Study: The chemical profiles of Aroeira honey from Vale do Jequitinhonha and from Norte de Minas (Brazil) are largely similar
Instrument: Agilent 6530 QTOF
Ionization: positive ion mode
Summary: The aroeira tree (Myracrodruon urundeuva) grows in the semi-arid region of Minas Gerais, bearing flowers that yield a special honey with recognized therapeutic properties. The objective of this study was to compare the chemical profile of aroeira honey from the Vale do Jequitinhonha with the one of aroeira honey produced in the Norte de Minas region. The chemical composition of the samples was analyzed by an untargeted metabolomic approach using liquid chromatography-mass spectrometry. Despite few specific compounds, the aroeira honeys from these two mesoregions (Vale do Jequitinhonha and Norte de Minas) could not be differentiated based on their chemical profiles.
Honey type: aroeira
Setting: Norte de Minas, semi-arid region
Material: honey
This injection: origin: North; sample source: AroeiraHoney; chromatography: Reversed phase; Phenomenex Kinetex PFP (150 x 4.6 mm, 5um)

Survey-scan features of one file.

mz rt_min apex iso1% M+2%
389.180 7.71 1.4e3 - -
367.101 7.72 3.7e3 - -
208.097 7.72 1.8e3 - -
162.089 7.72 1.4e3 - -
382.143 7.72 1.3e3 - -
341.261 7.72 1.0e3 - -
238.145 7.73 2.4e3 - -
275.105 7.73 1.5e3 - -
196.098 7.74 2.8e3 19 -
350.126 7.74 1.5e3 - -
461.157 7.74 9.7e2 - -
150.110 7.74 9.4e2 - -
258.170 7.74 9.4e2 - -
162.055 7.75 3.7e3 - -
153.139 7.75 3.6e3 - -
193.929 7.75 1.4e3 - -
343.148 7.75 9.9e2 - -
266.138 7.76 1.4e3 - -
170.996 7.76 1.2e3 - -
243.942 7.76 9.9e2 - -
186.149 7.76 1.8e3 - -
360.106 7.77 3.0e3 - -
529.153 7.77 1.5e3 31 -
146.060 7.77 1.5e3 - -
396.102 7.77 1.2e3 - -
509.177 7.77 1.1e3 - -
144.102 7.77 1.1e3 - -
124.040 7.77 9.9e2 - -
499.195 7.78 1.2e3 - -
309.100 7.79 1.4e3 - -
303.147 7.79 1.0e3 - -
247.108 7.80 3.6e3 - -
367.151 7.80 2.4e3 - -
201.104 7.80 1.0e3 - -
403.150 7.82 2.8e3 31 -
152.903 7.82 1.6e3 - -
277.097 7.82 1.1e3 - -
255.266 7.82 1.0e3 - -
475.173 7.84 2.5e3 29 -
257.093 7.84 2.2e3 - -
175.088 7.84 1.5e3 - -
275.110 7.85 2.1e3 - -
217.105 7.85 1.2e3 - -
441.802 7.86 1.3e3 - -
208.098 7.86 1.2e3 - -
393.301 7.86 1.2e3 - -
461.164 7.86 1.2e3 - -
158.061 7.86 1.0e3 - -
216.123 7.86 9.8e2 - -
133.066 7.86 9.7e2 - -
136.987 7.86 9.6e2 - -
303.170 7.87 3.4e3 - -
130.065 7.87 2.8e3 - -
244.942 7.87 2.0e3 - -
323.127 7.87 1.0e3 - -
151.113 7.87 9.4e2 - -
157.077 7.87 2.4e3 - -
150.113 7.87 1.0e3 - -
240.942 7.89 2.9e3 - -
123.098 7.89 1.6e3 - -
365.110 7.89 1.3e3 - -
382.147 7.90 1.5e3 - -
141.959 7.90 1.3e3 - -
225.109 7.90 1.1e3 - -
363.116 7.90 9.9e2 - -
127.039 7.91 1.8e3 - -
146.060 7.92 2.1e3 - -
138.964 7.92 1.4e3 - -
311.138 7.93 1.1e3 - -
442.800 7.93 9.4e2 - -
231.121 7.94 2.9e3 - -
479.166 7.94 1.7e3 - -
387.164 7.94 1.7e3 - -
289.090 7.95 2.0e3 - -
217.105 7.95 1.1e3 - -
121.102 7.95 9.6e2 - -
421.161 7.96 1.8e3 - -
303.141 7.96 1.4e3 - -
123.045 7.96 9.5e2 - -
119.073 7.97 3.1e3 - -
118.042 7.97 2.6e3 - -
240.061 7.97 2.5e3 - -
149.059 7.97 2.3e3 - -
371.169 7.97 1.8e3 - -
360.107 7.97 1.7e3 - -
365.107 7.97 1.6e3 - -
120.056 7.97 1.6e3 - -
359.124 7.97 1.5e3 - -
123.116 7.97 1.2e3 - -
331.131 7.97 1.0e3 - -
188.071 7.97 9.6e2 - -
103.055 7.98 2.5e3 - -
123.081 7.98 2.1e3 - -
234.044 7.98 1.9e3 - -
296.150 7.98 1.6e3 - -
108.056 7.98 1.5e3 - -
501.163 7.98 1.4e3 - -
218.080 7.98 1.3e3 - -
314.159 7.98 1.1e3 - -
389.135 7.98 9.9e2 - -
185.109 7.98 1.6e3 - -
229.097 7.98 1.6e3 - -
333.144 7.98 1.2e3 - -
324.159 7.98 1.2e3 - -
119.049 7.98 1.1e3 - -
449.192 7.99 3.4e3 38 -
107.050 7.99 2.1e3 - -
144.082 7.99 1.9e3 - -
146.095 7.99 1.0e3 - -
174.075 7.99 9.6e2 - -
305.152 8.00 3.2e3 19 -
233.135 8.00 1.3e3 - -
431.179 8.00 1.3e3 - -
333.148 8.00 1.1e3 - -
313.120 8.00 1.0e3 - -
253.098 8.01 1.0e3 - -
216.980 8.01 9.5e2 - -
254.093 8.02 4.2e3 - -
320.132 8.02 1.1e3 - -
166.961 8.02 9.4e2 - -
272.094 8.03 3.8e3 - -
378.119 8.03 2.3e3 - -
120.908 8.03 1.3e3 - -
330.190 8.03 1.2e3 - -
350.135 8.03 1.9e3 - -
351.080 8.03 1.8e3 - -
234.148 8.03 1.4e3 - -
228.103 8.03 1.4e3 - -
447.180 8.03 1.1e3 - -
244.098 8.03 9.7e2 - -
391.284 8.04 1.4e3 - -
309.097 8.05 1.7e3 - -
289.092 8.05 1.4e3 - -
170.996 8.05 1.3e3 - -
258.076 8.05 1.3e3 - -
216.122 8.05 1.0e3 - -
314.163 8.05 1.0e3 - -
217.106 8.06 1.4e3 - -
447.172 8.06 1.1e3 - -
150.112 8.06 9.5e2 - -
255.268 8.07 1.0e3 - -
114.092 8.08 3.7e3 - -
208.096 8.08 1.9e3 - -
371.163 8.08 1.0e3 - -
359.149 8.08 1.0e3 - -
243.942 8.08 9.8e2 - -
192.103 8.09 3.1e3 - -
194.118 8.09 1.3e3 - -
132.081 8.09 1.3e3 - -
313.178 8.09 1.0e3 - -
315.157 8.09 1.8e3 - -
167.034 8.09 1.0e3 - -
352.079 8.09 9.5e2 - -
238.109 8.10 1.2e3 - -
334.105 8.10 1.1e3 - -
279.160 8.10 1.0e3 - -
325.271 8.10 9.9e2 - -
178.085 8.10 9.7e2 - -
132.044 8.11 2.9e3 - -
265.023 8.11 1.2e3 - -
246.107 8.11 1.0e3 - -
309.125 8.11 9.6e2 - -
227.126 8.12 1.6e3 - -
223.063 8.12 9.8e2 - -
242.093 8.13 2.3e3 - -
530.207 8.13 2.0e3 - -
277.117 8.13 1.3e3 - -
104.049 8.13 1.0e3 - -
116.932 8.14 1.7e3 - -
511.192 8.14 1.4e3 - -
109.069 8.14 1.2e3 - -
332.131 8.14 1.2e3 - -
259.107 8.14 1.1e3 - -
130.028 8.14 9.9e2 - -
465.191 8.14 1.9e3 - -
273.123 8.14 1.0e3 - -
105.071 8.15 2.7e3 - -
320.187 8.15 2.3e3 - -
102.128 8.16 1.9e3 - -
266.140 8.16 1.7e3 - -
153.138 8.16 1.3e3 - -
485.212 8.16 1.0e3 - -
367.101 8.17 3.0e3 29 -
350.125 8.17 2.6e3 - -
257.094 8.17 1.3e3 - -
187.036 8.17 9.9e2 - -
165.055 8.18 1.6e3 - -
340.137 8.18 9.6e2 - -
134.893 8.19 1.5e3 - -
380.134 8.19 1.4e3 - -
166.959 8.19 1.1e3 - -
414.272 8.20 1.0e3 - -
509.176 8.21 1.3e3 - -
150.112 8.21 1.0e3 - -
151.113 8.21 1.0e3 - -
451.171 8.22 2.1e3 - -
123.100 8.22 1.6e3 - -
273.184 8.22 1.1e3 - -
124.041 8.22 1.0e3 - -
465.186 8.23 3.1e3 36 -
